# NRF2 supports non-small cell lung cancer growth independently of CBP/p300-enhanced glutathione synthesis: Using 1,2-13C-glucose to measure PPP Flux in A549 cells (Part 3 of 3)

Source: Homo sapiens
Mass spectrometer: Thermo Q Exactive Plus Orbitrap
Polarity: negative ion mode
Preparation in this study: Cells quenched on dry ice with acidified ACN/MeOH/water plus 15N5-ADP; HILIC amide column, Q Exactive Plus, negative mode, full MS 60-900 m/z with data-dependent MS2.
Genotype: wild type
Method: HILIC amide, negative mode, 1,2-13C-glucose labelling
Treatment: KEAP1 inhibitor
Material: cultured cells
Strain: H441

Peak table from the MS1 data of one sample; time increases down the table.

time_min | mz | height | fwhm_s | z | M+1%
5.15 | 212.979 | 9.7e5 | 8 | - | -
5.15 | 176.935 | 5.9e5 | 4 | - | -
5.15 | 194.946 | 5.6e5 | 4 | - | -
5.15 | 239.016 | 4.9e5 | 3 | - | -
5.15 | 205.035 | 4.8e5 | 8 | - | -
5.15 | 287.922 | 3.1e5 | 3 | - | -
5.15 | 321.055 | 3.0e5 | 3 | 2 | 24
5.16 | 231.978 | 5.2e5 | 26 | - | -
5.16 | 133.063 | 7.9e5 | 4 | - | -
5.17 | 91.030 | 1.6e6 | 2 | - | -
5.17 | 425.081 | 2.8e6 | 4 | 1 | 17
5.18 | 67.905 | 1.4e6 | 2 | - | -
5.18 | 184.985 | 2.9e6 | 11 | - | -
5.18 | 154.974 | 1.6e6 | 13 | - | -
5.18 | 119.016 | 1.4e6 | 22 | - | -
5.18 | 403.998 | 1.4e6 | 5 | - | -
5.18 | 486.975 | 9.3e5 | 6 | - | -
5.18 | 119.034 | 5.1e5 | 39 | - | -
5.18 | 308.073 | 3.3e5 | 2 | - | -
5.19 | 277.024 | 2.8e6 | 10 | 1 | 9
5.19 | 154.946 | 2.3e6 | 3 | - | -
5.19 | 307.069 | 9.4e5 | 3 | 2 | 38
5.19 | 316.561 | 5.7e5 | 3 | 2 | 65
5.19 | 296.064 | 5.5e5 | 2 | 2 | 37
5.19 | 178.983 | 5.5e5 | 3 | - | -
5.19 | 276.558 | 4.1e5 | 2 | - | -
5.19 | 218.963 | 3.0e5 | 1 | - | -
5.19 | 256.236 | 2.9e5 | 7 | - | -
5.19 | 482.961 | 3.9e6 | 6 | - | -
5.19 | 483.965 | 2.3e6 | 6 | - | -
5.19 | 186.992 | 1.9e6 | 11 | - | -
5.19 | 114.055 | 1.8e6 | 1 | - | -
5.19 | 156.981 | 1.7e6 | 7 | - | -
5.19 | 173.957 | 1.4e6 | 3 | - | -
5.19 | 221.030 | 1.3e6 | 3 | - | -
5.19 | 633.127 | 1.1e6 | 3 | 1 | 31
5.19 | 174.954 | 9.6e5 | 3 | - | -
5.19 | 68.018 | 7.8e5 | 2 | - | -
5.19 | 128.034 | 6.4e5 | 3 | - | -
5.19 | 554.123 | 5.7e5 | 2 | 1 | 33
5.19 | 76.267 | 3.8e5 | 2 | - | -
5.19 | 68.128 | 3.5e5 | 2 | - | -
5.19 | 276.021 | 3.2e5 | 7 | - | -
5.19 | 224.989 | 2.9e5 | 3 | - | -
5.19 | 155.946 | 2.6e5 | 3 | - | -
5.20 | 174.946 | 4.7e6 | 3 | - | -
5.20 | 61.017 | 4.3e6 | 1 | - | -
5.20 | 67.906 | 3.4e6 | 2 | - | -
5.20 | 272.089 | 2.0e6 | 3 | 1 | 11
5.20 | 396.602 | 1.6e6 | 3 | 2 | 41
5.20 | 304.061 | 1.6e6 | 2 | - | -
5.20 | 306.568 | 1.4e6 | 2 | 1 | 26
5.20 | 283.264 | 1.1e6 | 214 | - | -
5.20 | 232.979 | 1.0e6 | 3 | - | -
5.20 | 338.049 | 9.9e5 | 2 | - | -
5.20 | 234.913 | 6.4e5 | 2 | - | -
5.20 | 407.009 | 5.5e5 | 4 | 1 | 26
5.20 | 68.129 | 5.2e5 | 2 | - | -
5.20 | 257.015 | 4.6e5 | 2 | - | -
5.20 | 147.011 | 4.2e5 | 4 | - | -
5.20 | 249.026 | 3.7e5 | 2 | - | -
5.20 | 275.017 | 3.2e5 | 4 | - | -
5.20 | 334.528 | 2.8e5 | 3 | - | -
5.20 | 402.995 | 2.0e6 | 6 | - | -
5.20 | 484.968 | 1.6e6 | 6 | - | -
5.20 | 485.971 | 1.1e6 | 6 | - | -
5.20 | 197.993 | 8.9e5 | 3 | - | -
5.20 | 405.002 | 8.3e5 | 6 | - | -
5.20 | 406.005 | 6.1e5 | 5 | - | -
5.20 | 252.924 | 5.5e5 | 2 | - | -
5.20 | 333.029 | 2.1e6 | 3 | 2 | 26
5.20 | 316.060 | 2.0e6 | 3 | - | -
5.20 | 156.981 | 1.6e6 | 7 | - | -
5.20 | 667.065 | 5.0e5 | 2 | 1 | 36
5.20 | 136.963 | 4.0e5 | 13 | - | -
5.20 | 292.946 | 3.4e5 | 2 | - | -
5.20 | 254.078 | 2.8e5 | 2 | - | -
5.20 | 327.051 | 2.7e5 | 3 | - | -
5.21 | 232.924 | 7.6e5 | 3 | - | -
5.21 | 117.009 | 6.1e5 | 2 | - | -
5.21 | 256.961 | 4.6e5 | 3 | - | -
5.21 | 91.030 | 1.4e6 | 2 | - | -
5.22 | 334.026 | 7.0e5 | 3 | - | -
5.22 | 225.061 | 5.1e5 | 34 | - | -
5.22 | 198.983 | 3.1e5 | 4 | - | -
5.23 | 504.943 | 3.0e5 | 6 | - | -
5.24 | 155.001 | 4.7e6 | 2 | - | -
5.24 | 133.063 | 6.6e5 | 3 | - | -
5.24 | 329.030 | 3.3e5 | 8 | - | -
5.24 | 89.023 | 3.8e6 | 3 | - | -
5.24 | 114.055 | 2.1e6 | 5 | - | -
5.24 | 116.927 | 1.9e6 | 3 | - | -
5.25 | 158.938 | 7.4e5 | 54 | - | -
5.25 | 205.035 | 4.3e5 | 28 | - | -
5.25 | 88.039 | 2.5e6 | 3 | - | -
5.25 | 91.030 | 1.8e6 | 6 | - | -
5.25 | 117.009 | 6.8e5 | 4 | - | -
5.25 | 132.964 | 6.4e5 | 2 | - | -
5.25 | 215.936 | 3.0e5 | 7 | - | -
5.25 | 274.872 | 2.8e5 | 4 | - | -
5.26 | 61.987 | 1.7e6 | 4 | - | -
5.26 | 136.023 | 1.1e6 | 2 | - | -
5.26 | 160.911 | 3.4e5 | 179 | - | -
5.26 | 116.933 | 2.8e5 | 3 | - | -
5.26 | 196.894 | 1.7e6 | 6 | - | -
5.26 | 288.950 | 2.8e5 | 5 | - | -
5.27 | 82.953 | 2.0e6 | 11 | - | -
5.28 | 61.017 | 4.9e6 | 1 | - | -
5.28 | 89.023 | 4.1e6 | 2 | - | -
5.28 | 133.063 | 6.8e5 | 3 | - | -
5.28 | 133.008 | 6.7e5 | 4 | - | -
5.28 | 298.913 | 4.3e5 | 4 | - | -
5.28 | 338.989 | 1.4e6 | 5 | 1 | 15
5.28 | 176.935 | 6.8e5 | 6 | - | -
5.29 | 340.995 | 3.5e6 | 6 | - | -
5.29 | 194.946 | 8.6e5 | 6 | - | -
5.29 | 178.972 | 5.0e5 | 74 | - | -
5.29 | 256.902 | 3.2e5 | 3 | - | -
5.29 | 159.113 | 1.4e6 | 3 | 1 | 9
5.29 | 343.002 | 9.0e5 | 6 | - | -
5.29 | 132.964 | 6.5e5 | 2 | - | -
5.29 | 191.028 | 2.9e5 | 7 | - | -
5.30 | 254.913 | 3.0e5 | 5 | - | -
5.30 | 129.018 | 3.9e5 | 37 | - | -
5.32 | 481.977 | 1.4e6 | 5 | 1 | 38
5.32 | 111.008 | 3.2e6 | 3 | - | -
5.32 | 116.927 | 2.9e6 | 5 | - | -
5.32 | 194.029 | 2.2e6 | 31 | - | -
5.32 | 114.055 | 2.1e6 | 2 | - | -
5.32 | 195.033 | 2.0e6 | 30 | - | -
5.32 | 131.082 | 1.8e6 | 1 | - | -
5.32 | 60.992 | 1.1e6 | 18 | - | -
5.32 | 113.014 | 8.8e5 | 8 | - | -
5.32 | 173.008 | 8.3e5 | 29 | - | -
5.32 | 87.007 | 6.1e5 | 13 | - | -
5.32 | 402.011 | 3.8e5 | 5 | - | -
5.32 | 155.001 | 4.8e6 | 6 | - | -
5.32 | 171.910 | 7.5e5 | 7 | - | -
5.32 | 287.922 | 4.1e5 | 7 | - | -
5.33 | 133.008 | 8.5e5 | 4 | - | -
5.33 | 114.055 | 2.2e6 | 1 | - | -
5.33 | 91.030 | 1.7e6 | 2 | - | -
5.34 | 133.062 | 1.0e6 | 5 | 1 | 8
5.34 | 255.107 | 9.7e5 | 4 | 1 | 12
5.34 | 271.081 | 4.3e5 | 4 | - | -
5.34 | 174.101 | 3.8e5 | 4 | - | -
5.34 | 156.077 | 3.5e5 | 4 | - | -
5.34 | 293.063 | 3.1e5 | 5 | - | -
5.35 | 61.987 | 2.4e6 | 3 | - | -
5.35 | 114.055 | 2.0e6 | 2 | - | -
5.35 | 347.216 | 3.3e5 | 2 | - | -
5.35 | 155.001 | 4.8e6 | 1 | - | -
5.35 | 131.082 | 3.9e6 | 3 | 1 | 7
5.35 | 136.023 | 1.6e6 | 18 | - | -
5.35 | 117.009 | 1.0e6 | 28 | 1 | 16
5.35 | 132.965 | 9.5e5 | 3 | 1 | 9
5.36 | 91.030 | 1.7e6 | 5 | - | -
5.36 | 133.008 | 8.9e5 | 4 | - | -
5.36 | 306.077 | 8.3e5 | 32 | - | -
5.36 | 132.029 | 3.6e5 | 11 | - | -
5.37 | 145.097 | 4.7e6 | 2 | 1 | 7
5.37 | 114.055 | 2.0e6 | 4 | - | -
5.37 | 142.019 | 1.0e6 | 99 | - | -
5.37 | 124.006 | 3.2e5 | 17 | - | -
5.38 | 132.963 | 9.3e5 | 4 | - | -
5.39 | 158.911 | 3.9e5 | 101 | - | -
5.39 | 88.987 | 4.5e6 | 3 | - | -
5.39 | 89.023 | 4.3e6 | 9 | - | -
5.39 | 71.013 | 1.1e6 | 29 | - | -
5.40 | 61.987 | 2.7e6 | 3 | - | -
5.41 | 140.985 | 4.2e5 | 99 | - | -
5.42 | 111.008 | 3.0e6 | 3 | - | -
5.43 | 73.028 | 6.2e5 | 184 | - | -
5.43 | 168.989 | 3.2e6 | 37 | - | -
5.43 | 78.958 | 2.7e6 | 7 | - | -
5.43 | 94.979 | 8.7e5 | 34 | - | -
5.43 | 112.984 | 5.8e5 | 86 | - | -
5.44 | 89.023 | 3.7e6 | 3 | - | -
5.44 | 91.030 | 1.6e6 | 1 | - | -
5.44 | 133.020 | 6.6e5 | 3 | - | -
5.44 | 87.007 | 5.6e5 | 1 | - | -
5.44 | 155.001 | 5.1e6 | 2 | - | -
5.44 | 157.086 | 5.5e5 | 75 | - | -
5.44 | 196.036 | 2.9e5 | 16 | - | -
5.44 | 116.927 | 4.2e6 | 7 | - | -
5.44 | 114.055 | 1.9e6 | 2 | - | -
5.44 | 133.063 | 8.1e5 | 6 | - | -
5.44 | 236.988 | 6.6e5 | 28 | - | -
5.44 | 191.104 | 2.7e5 | 3 | - | -
5.45 | 111.008 | 3.2e6 | 2 | - | -
5.45 | 134.046 | 1.8e6 | 3 | - | -
5.45 | 119.016 | 1.2e6 | 3 | - | -
5.45 | 119.034 | 4.5e5 | 8 | - | -
5.45 | 175.015 | 3.7e5 | 17 | - | -
5.46 | 136.963 | 3.0e5 | 5 | - | -
5.47 | 155.001 | 5.0e6 | 2 | - | -
5.47 | 96.975 | 3.2e5 | 17 | - | -
5.47 | 133.021 | 3.0e5 | 5 | - | -
5.48 | 191.027 | 3.5e5 | 14 | - | -
5.48 | 134.894 | 4.0e5 | 25 | - | -
5.48 | 116.927 | 4.3e6 | 2 | - | -
5.48 | 61.987 | 2.8e6 | 1 | - | -
5.48 | 82.953 | 2.3e6 | 2 | - | -
5.48 | 113.014 | 8.1e5 | 17 | - | -
5.48 | 132.963 | 7.6e5 | 5 | - | -
5.49 | 78.958 | 2.5e6 | 3 | - | -
5.50 | 88.987 | 5.0e6 | 2 | - | -
5.50 | 171.138 | 2.9e5 | 240 | - | -
5.51 | 155.001 | 4.9e6 | 2 | - | -
5.51 | 61.987 | 3.1e6 | 4 | - | -
5.51 | 191.028 | 2.9e5 | 16 | - | -
5.52 | 88.039 | 2.4e6 | 7 | - | -
5.52 | 155.001 | 4.9e6 | 1 | - | -
5.52 | 112.011 | 9.7e5 | 30 | - | -
5.53 | 132.964 | 7.7e5 | 2 | 1 | 9
5.53 | 133.061 | 4.6e5 | 2 | - | -
5.53 | 191.010 | 3.3e5 | 9 | - | -
5.53 | 190.934 | 2.7e5 | 8 | - | -
5.53 | 91.030 | 1.7e6 | 6 | - | -
5.54 | 78.958 | 2.3e6 | 4 | - | -
5.55 | 155.001 | 5.1e6 | 2 | - | -
5.55 | 111.008 | 2.9e6 | 3 | - | -
5.55 | 143.070 | 5.5e5 | 97 | - | -
5.55 | 116.006 | 5.8e5 | 29 | - | -
5.56 | 91.030 | 1.6e6 | 8 | - | -
5.56 | 191.011 | 3.0e5 | 9 | - | -
5.56 | 234.914 | 3.8e5 | 18 | - | -
5.56 | 89.023 | 3.8e6 | 2 | - | -
5.56 | 61.987 | 3.2e6 | 2 | - | -
5.56 | 134.046 | 1.5e6 | 3 | - | -
5.57 | 82.953 | 2.7e6 | 2 | - | -
5.57 | 114.055 | 1.8e6 | 2 | - | -
5.57 | 133.063 | 7.7e5 | 7 | 1 | 9
5.58 | 129.055 | 6.8e5 | 80 | - | -
5.58 | 85.028 | 3.2e5 | 27 | - | -
5.58 | 88.987 | 4.4e6 | 4 | - | -
5.59 | 61.987 | 3.6e6 | 2 | - | -
5.59 | 133.008 | 7.2e5 | 2 | - | -
5.59 | 87.007 | 6.4e5 | 10 | - | -
5.59 | 89.023 | 4.0e6 | 19 | - | -
5.60 | 132.963 | 6.5e5 | 4 | - | -
5.60 | 82.953 | 2.6e6 | 2 | - | -
5.60 | 119.034 | 4.1e5 | 4 | - | -
5.61 | 252.924 | 3.5e5 | 18 | - | -
5.61 | 198.983 | 3.0e5 | 19 | - | -
5.62 | 78.958 | 2.1e6 | 2 | - | -
5.62 | 114.055 | 1.8e6 | 7 | - | -
5.62 | 133.008 | 7.8e5 | 5 | - | -
5.62 | 130.086 | 1.2e6 | 3 | - | -
5.62 | 141.019 | 3.2e5 | 2 | - | -
5.63 | 119.016 | 1.3e6 | 2 | 1 | 8
5.63 | 136.023 | 1.2e6 | 23 | - | -
5.64 | 132.964 | 6.9e5 | 2 | 1 | 9
5.65 | 61.987 | 3.7e6 | 3 | - | -
5.65 | 82.953 | 2.9e6 | 3 | - | -
5.65 | 78.958 | 1.9e6 | 2 | - | -
5.65 | 135.970 | 2.8e5 | 89 | - | -
5.66 | 111.008 | 2.2e6 | 13 | - | -
5.66 | 88.039 | 2.2e6 | 17 | - | -
5.66 | 87.007 | 4.9e5 | 10 | - | -
5.67 | 61.987 | 3.8e6 | 2 | - | -
5.67 | 133.008 | 6.6e5 | 6 | - | -
5.68 | 88.987 | 3.2e6 | 6 | - | -
5.68 | 82.953 | 3.0e6 | 2 | - | -
5.68 | 133.063 | 7.1e5 | 6 | - | -
5.69 | 132.962 | 4.6e5 | 2 | - | -
5.69 | 91.030 | 1.4e6 | 1 | - | -
5.70 | 130.086 | 1.2e6 | 70 | - | -
5.70 | 78.958 | 1.7e6 | 2 | - | -
5.70 | 121.028 | 6.8e5 | 51 | 1 | 10
5.70 | 133.062 | 6.8e5 | 17 | - | -
5.71 | 82.953 | 3.1e6 | 2 | - | -
5.71 | 172.957 | 4.4e6 | 14 | - | -
5.71 | 119.034 | 4.5e5 | 7 | - | -
5.71 | 192.911 | 3.1e5 | 51 | - | -
5.73 | 155.001 | 4.9e6 | 1 | - | -
5.73 | 119.034 | 4.2e5 | 1 | - | -
5.73 | 136.990 | 3.0e5 | 41 | - | -
5.73 | 74.023 | 2.9e5 | 140 | - | -
5.75 | 78.958 | 1.6e6 | 2 | - | -
5.76 | 119.034 | 5.2e5 | 3 | - | -
5.76 | 135.029 | 1.6e6 | 9 | - | -
5.76 | 119.016 | 1.3e6 | 2 | - | -
5.76 | 343.995 | 8.0e5 | 15 | - | -
5.77 | 88.987 | 2.6e6 | 2 | - | -
5.77 | 114.055 | 1.7e6 | 1 | - | -
5.77 | 132.963 | 6.8e5 | 4 | - | -
5.77 | 133.064 | 3.0e5 | 1 | - | -
5.78 | 61.987 | 4.5e6 | 8 | - | -
5.78 | 88.987 | 2.7e6 | 3 | - | -
5.78 | 78.958 | 1.6e6 | 3 | - | -
5.80 | 96.968 | 5.0e6 | 1 | - | -
5.80 | 114.055 | 1.7e6 | 5 | - | -
5.80 | 60.017 | 4.5e5 | 2 | - | -
5.80 | 154.061 | 2.7e5 | 13 | - | -
5.81 | 91.030 | 1.4e6 | 1 | - | -
5.81 | 132.965 | 3.8e5 | 3 | - | -
5.82 | 61.987 | 4.4e6 | 1 | - | -
5.82 | 119.034 | 4.7e5 | 6 | - | -
5.82 | 119.016 | 1.3e6 | 10 | - | -
5.83 | 135.029 | 1.6e6 | 4 | - | -
5.83 | 78.958 | 1.4e6 | 6 | - | -
5.83 | 133.008 | 7.2e5 | 9 | - | -
5.83 | 96.968 | 4.9e6 | 4 | - | -
5.84 | 61.987 | 4.8e6 | 2 | - | -
5.85 | 88.987 | 2.0e6 | 5 | - | -
5.85 | 114.055 | 1.6e6 | 1 | - | -
5.86 | 91.030 | 1.3e6 | 2 | - | -
5.87 | 134.046 | 1.3e6 | 35 | - | -
5.87 | 87.007 | 3.8e5 | 5 | - | -
5.87 | 113.014 | 3.4e5 | 5 | - | -
5.88 | 91.030 | 1.4e6 | 3 | - | -
5.88 | 61.987 | 5.2e6 | 4 | - | -
5.88 | 133.008 | 6.5e5 | 4 | - | -
5.89 | 82.953 | 3.4e6 | 3 | - | -
5.89 | 114.055 | 1.6e6 | 3 | - | -
5.90 | 89.023 | 3.7e6 | 53 | - | -
5.90 | 116.071 | 5.0e5 | 14 | - | -
5.90 | 132.965 | 3.8e5 | 2 | - | -
5.90 | 96.968 | 4.8e6 | 3 | - | -
5.90 | 88.987 | 1.7e6 | 1 | - | -
5.91 | 117.928 | 8.1e5 | 36 | - | -
5.92 | 82.953 | 3.5e6 | 2 | - | -
5.92 | 78.958 | 1.3e6 | 14 | - | -
5.92 | 195.905 | 8.5e5 | 71 | - | -
5.92 | 133.008 | 6.1e5 | 7 | - | -
5.93 | 82.953 | 3.4e6 | 1 | - | -
5.94 | 91.030 | 1.5e6 | 2 | - | -
5.94 | 87.008 | 4.1e5 | 17 | - | -
5.95 | 194.905 | 4.9e6 | 78 | - | -
5.95 | 82.953 | 3.4e6 | 2 | - | -
5.96 | 136.023 | 1.0e6 | 6 | - | -
5.96 | 116.006 | 4.2e5 | 17 | - | -
5.97 | 155.001 | 5.0e6 | 1 | - | -
5.99 | 132.965 | 4.8e5 | 4 | - | -
5.99 | 116.927 | 4.3e6 | 2 | - | -
5.99 | 91.030 | 1.4e6 | 3 | - | -
5.99 | 96.968 | 3.8e6 | 1 | - | -
6.00 | 119.034 | 5.7e5 | 8 | - | -
6.01 | 119.016 | 1.3e6 | 12 | - | -
6.02 | 133.063 | 5.1e5 | 6 | - | -
6.02 | 133.008 | 4.9e5 | 7 | - | -
6.03 | 115.003 | 4.6e6 | 12 | - | -
6.04 | 116.927 | 4.6e6 | 3 | - | -
6.04 | 96.968 | 3.8e6 | 3 | - | -
6.04 | 135.029 | 1.9e6 | 52 | 1 | 13
6.04 | 91.030 | 1.4e6 | 4 | - | -
6.04 | 132.963 | 4.8e5 | 4 | - | -
6.05 | 82.953 | 3.3e6 | 2 | - | -
6.05 | 272.883 | 9.5e5 | 65 | - | -
6.05 | 136.023 | 7.5e5 | 3 | - | -
6.05 | 119.034 | 5.0e5 | 2 | - | -
6.06 | 235.953 | 3.3e5 | 63 | - | -
6.07 | 82.953 | 3.1e6 | 1 | - | -
6.08 | 132.965 | 3.8e5 | 2 | - | -
6.09 | 116.927 | 5.1e6 | 2 | - | -
6.10 | 91.030 | 1.4e6 | 14 | - | -
6.12 | 117.009 | 4.8e5 | 9 | - | -
6.13 | 155.001 | 5.1e6 | 2 | - | -
6.13 | 96.968 | 3.7e6 | 2 | - | -
6.13 | 82.953 | 3.6e6 | 6 | - | -
6.13 | 165.018 | 1.1e6 | 92 | - | -
6.13 | 136.023 | 7.2e5 | 3 | - | -
6.13 | 133.008 | 4.3e5 | 5 | - | -
6.13 | 119.034 | 5.2e5 | 2 | - | -
6.13 | 132.963 | 4.1e5 | 3 | - | -
6.14 | 119.016 | 1.3e6 | 4 | - | -
6.15 | 179.037 | 6.6e5 | 217 | - | -
6.15 | 78.958 | 9.1e5 | 26 | - | -
6.17 | 129.055 | 5.8e5 | 6 | - | -
6.17 | 132.964 | 4.0e5 | 3 | - | -
6.17 | 114.055 | 1.7e6 | 6 | - | -
6.18 | 133.008 | 4.0e5 | 11 | - | -
6.19 | 116.071 | 4.4e5 | 5 | - | -
6.20 | 119.034 | 5.2e5 | 3 | - | -
6.20 | 133.063 | 3.7e5 | 6 | - | -
6.22 | 115.003 | 3.3e6 | 5 | - | -
6.22 | 61.017 | 5.0e6 | 2 | - | -
6.22 | 114.055 | 1.4e6 | 3 | - | -
6.22 | 119.016 | 1.3e6 | 4 | - | -
6.22 | 132.867 | 2.8e5 | 14 | - | -
6.23 | 132.963 | 3.1e5 | 3 | - | -
6.23 | 136.023 | 6.3e5 | 3 | - | -
6.24 | 82.953 | 3.7e6 | 5 | - | -
6.25 | 154.946 | 1.8e6 | 26 | - | -
6.26 | 119.034 | 5.3e5 | 1 | - | -
6.26 | 223.020 | 3.6e5 | 95 | - | -
6.26 | 132.964 | 3.6e5 | 2 | - | -
6.26 | 305.023 | 2.9e5 | 59 | - | -
6.26 | 117.009 | 3.6e5 | 3 | - | -
6.27 | 119.034 | 5.8e5 | 5 | - | -
6.29 | 133.063 | 3.4e5 | 7 | - | -
6.30 | 114.055 | 1.5e6 | 4 | - | -
6.30 | 136.023 | 5.6e5 | 2 | - | -
6.31 | 96.968 | 3.3e6 | 5 | - | -
6.31 | 119.016 | 1.2e6 | 4 | - | -
6.32 | 133.008 | 3.3e5 | 7 | - | -
6.32 | 132.963 | 3.0e5 | 4 | - | -
6.32 | 82.953 | 3.9e6 | 4 | - | -
6.33 | 136.023 | 5.6e5 | 7 | - | -
